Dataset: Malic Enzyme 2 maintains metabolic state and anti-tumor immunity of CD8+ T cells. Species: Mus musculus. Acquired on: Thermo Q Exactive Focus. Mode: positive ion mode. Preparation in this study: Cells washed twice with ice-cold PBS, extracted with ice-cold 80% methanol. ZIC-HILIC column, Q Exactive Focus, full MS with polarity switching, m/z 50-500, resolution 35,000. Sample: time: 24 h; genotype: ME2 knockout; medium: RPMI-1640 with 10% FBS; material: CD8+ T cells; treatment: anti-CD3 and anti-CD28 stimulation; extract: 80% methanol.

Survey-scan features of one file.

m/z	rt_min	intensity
311.126	2.05	3.4e6
663.454	2.38	1.5e7
680.480	2.38	3.6e6
391.284	2.40	1.3e8
149.023	2.40	3.6e7
413.266	2.40	2.8e7
803.543	2.40	9.2e6
460.415	2.40	8.4e6
798.588	2.40	7.0e6
429.240	2.40	6.1e6
279.159	2.40	6.1e6
637.305	2.40	6.0e6
449.337	2.40	2.9e6
654.332	2.40	2.8e6
425.377	2.41	7.9e6
150.027	2.43	2.6e6
485.289	2.48	1.6e8
507.271	2.48	3.4e7
543.343	2.48	1.4e7
337.201	2.48	1.1e7
523.245	2.48	1.1e7
338.341	2.48	7.6e6
530.347	2.48	4.7e6
171.101	2.48	2.9e6
408.308	2.48	2.7e6
502.316	2.49	1.0e8
226.180	2.49	2.2e7
228.196	2.49	2.0e7
986.598	2.49	1.3e7
244.190	2.49	1.1e7
209.153	2.49	1.0e7
173.132	2.49	5.7e6
133.101	2.49	5.7e6
198.185	2.49	4.9e6
191.143	2.49	4.7e6
189.112	2.49	4.0e6
208.169	2.49	3.8e6
991.554	2.49	3.0e6
149.096	2.49	2.9e6
870.608	2.49	2.4e6
376.259	2.54	4.3e7
393.286	2.54	2.3e7
544.346	2.54	4.5e6
415.211	2.60	9.6e7
432.238	2.60	4.4e7
437.193	2.60	1.3e7
473.264	2.60	6.5e6
119.086	2.60	6.2e6
444.332	2.60	4.7e6
281.138	2.60	4.5e6
144.982	2.60	4.4e6
453.167	2.60	4.3e6
135.080	2.60	3.4e6
846.442	2.60	2.8e6
460.269	2.60	2.6e6
916.520	2.61	3.5e6
488.358	2.63	7.7e6
272.258	2.63	3.3e6
532.384	2.66	1.1e7
228.196	2.67	2.6e7
576.410	2.69	1.4e7
620.437	2.73	1.4e7
316.321	2.75	8.2e6
130.159	2.75	2.6e6
664.463	2.76	1.3e7
355.063	2.80	3.1e6
288.290	2.81	1.9e7
250.178	2.87	2.8e6
708.489	2.89	1.0e7
752.515	2.89	8.6e6
796.541	2.90	6.9e6
335.106	2.92	2.0e7
176.071	2.92	1.2e7
160.043	2.92	1.1e7
357.088	2.92	7.7e6
840.568	2.92	4.4e6
464.283	2.95	2.4e6
884.594	2.95	2.4e6
473.327	2.96	3.1e6
330.337	2.99	2.7e7
309.127	2.99	1.6e7
316.321	2.99	1.2e7
356.352	2.99	7.2e6
358.368	2.99	5.2e6
764.522	2.99	3.2e6
274.274	3.01	2.7e8
782.569	3.01	2.5e8
808.585	3.01	1.3e8
302.305	3.01	9.9e7
810.601	3.01	6.6e7
806.569	3.01	6.1e7
758.570	3.01	6.0e7
288.290	3.01	4.8e7
732.554	3.01	4.4e7
834.601	3.01	3.6e7
760.586	3.01	3.2e7
780.554	3.01	3.0e7
858.601	3.01	2.9e7
832.585	3.01	2.8e7
754.538	3.01	1.6e7
768.590	3.01	1.5e7
794.606	3.01	1.4e7
756.554	3.01	1.3e7
86.952	3.01	1.2e7
830.569	3.01	1.2e7
730.538	3.01	1.1e7
318.300	3.01	1.1e7
886.632	3.01	9.5e6
704.523	3.01	8.2e6
856.585	3.01	8.2e6
804.552	3.01	8.0e6
768.555	3.01	7.7e6
792.590	3.01	7.1e6
89.843	3.01	6.4e6
87.064	3.01	5.9e6
796.585	3.01	5.1e6
854.569	3.01	5.0e6
794.571	3.01	4.4e6
882.600	3.01	3.6e6
346.331	3.01	3.5e6
89.954	3.01	3.2e6
778.538	3.01	3.1e6
766.539	3.01	3.1e6
90.067	3.01	3.1e6
818.606	3.01	3.1e6
84.285	3.01	3.0e6
766.574	3.01	2.9e6
89.619	3.01	2.8e6
744.590	3.01	2.6e6
712.528	3.01	2.6e6
792.555	3.01	2.6e6
884.617	3.01	2.4e6
740.559	3.01	2.4e6
87.176	3.01	2.4e6
290.269	3.02	2.4e7
706.538	3.02	1.1e7
426.358	3.02	4.4e6
746.570	3.02	3.6e6
184.073	3.02	3.5e6
740.523	3.02	3.3e6
678.507	3.02	2.7e6
744.555	3.02	2.6e6
524.371	3.04	2.8e7
496.340	3.04	2.8e7
246.243	3.04	1.8e7
400.342	3.04	1.7e7
522.355	3.04	8.4e6
482.324	3.04	7.8e6
703.575	3.04	3.5e6
701.559	3.04	3.3e6
382.441	3.05	1.4e7
262.238	3.05	2.5e6
543.343	3.08	8.5e6
332.331	3.08	7.6e6
473.265	3.10	9.1e6
485.290	3.10	6.7e6
507.272	3.10	3.4e6
437.193	3.10	3.0e6
304.300	3.13	3.8e7
266.173	3.13	3.3e6
290.269	3.15	7.0e6
258.279	3.22	3.5e6
230.248	3.36	8.6e6
335.106	3.51	4.7e6
160.043	3.51	3.2e6
338.342	3.51	3.1e6
176.071	3.51	2.9e6
309.127	3.54	9.9e6
290.269	3.54	3.4e6
226.180	3.56	6.1e6
244.191	3.56	3.2e6
304.300	3.57	2.6e6
123.055	3.59	2.5e6
858.601	4.54	2.6e6
832.585	4.65	2.9e6
834.601	4.66	6.0e6
836.617	4.66	3.5e6
794.606	4.68	3.2e6
808.585	4.71	1.9e7
806.570	4.71	7.0e6
810.601	4.74	1.9e7
768.590	4.74	3.4e6
780.554	4.75	2.7e6
782.570	4.77	4.6e7
784.584	4.84	1.0e7
786.601	4.89	5.3e6
758.570	4.95	1.2e7
760.586	4.97	1.2e7
732.554	5.03	8.8e6
706.539	5.16	2.5e6
202.180	5.84	2.7e6
304.300	6.11	2.8e6
712.068	7.22	2.7e6
714.065	7.37	2.9e6
703.575	7.47	2.8e6
715.064	7.66	9.9e6
713.067	7.71	1.3e7
711.070	7.71	1.0e7
717.061	7.71	5.4e6
709.073	7.75	4.8e6
